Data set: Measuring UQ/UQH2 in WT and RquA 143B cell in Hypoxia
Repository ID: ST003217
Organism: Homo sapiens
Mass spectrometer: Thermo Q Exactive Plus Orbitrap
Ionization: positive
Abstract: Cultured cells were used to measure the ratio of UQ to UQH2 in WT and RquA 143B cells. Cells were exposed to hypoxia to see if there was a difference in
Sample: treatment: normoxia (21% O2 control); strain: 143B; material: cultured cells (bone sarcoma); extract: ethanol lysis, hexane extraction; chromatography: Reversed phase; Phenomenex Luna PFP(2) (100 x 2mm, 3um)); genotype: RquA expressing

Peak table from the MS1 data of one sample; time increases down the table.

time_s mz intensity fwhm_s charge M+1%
44 844.624 9.9e4 4 1 49
44 765.518 5.0e4 4 - -
45 908.529 8.7e4 4 - -
45 865.639 8.2e4 3 - -
45 853.558 7.3e4 3 - -
45 799.536 5.0e4 1 - -
45 926.535 4.5e4 2 - -
45 934.532 3.9e4 5 - -
45 883.530 3.6e4 1 - -
45 912.583 3.6e4 1 - -
45 658.480 4.9e4 4 - -
45 975.493 4.2e4 1 - -
45 920.561 6.2e4 3 1 56
45 998.458 6.1e4 3 - -
45 779.550 3.7e4 1 - -
45 816.554 1.9e5 4 - -
45 835.679 1.6e5 2 - -
45 930.465 1.5e5 3 - -
45 946.577 1.4e5 4 1 54
45 876.566 1.3e5 4 - -
45 858.565 1.0e5 2 - -
45 918.531 8.4e4 3 1 58
45 944.552 5.6e4 4 - -
45 843.599 4.3e4 3 - -
45 942.526 4.1e4 1 - -
45 618.830 3.7e4 3 - -
45 862.465 1.8e5 3 - -
45 907.525 1.5e5 4 - -
45 852.561 1.5e5 3 - -
45 874.552 7.5e4 4 - -
45 870.508 6.1e4 4 - -
45 957.503 5.2e4 3 1 54
45 722.492 5.2e4 3 - -
45 614.813 4.4e4 3 - -
45 814.875 3.9e4 2 - -
45 903.644 3.8e4 3 - -
45 612.883 3.7e4 2 - -
45 626.846 1.6e5 2 1 10
45 972.481 1.4e5 3 1 57
45 863.498 7.9e4 3 - -
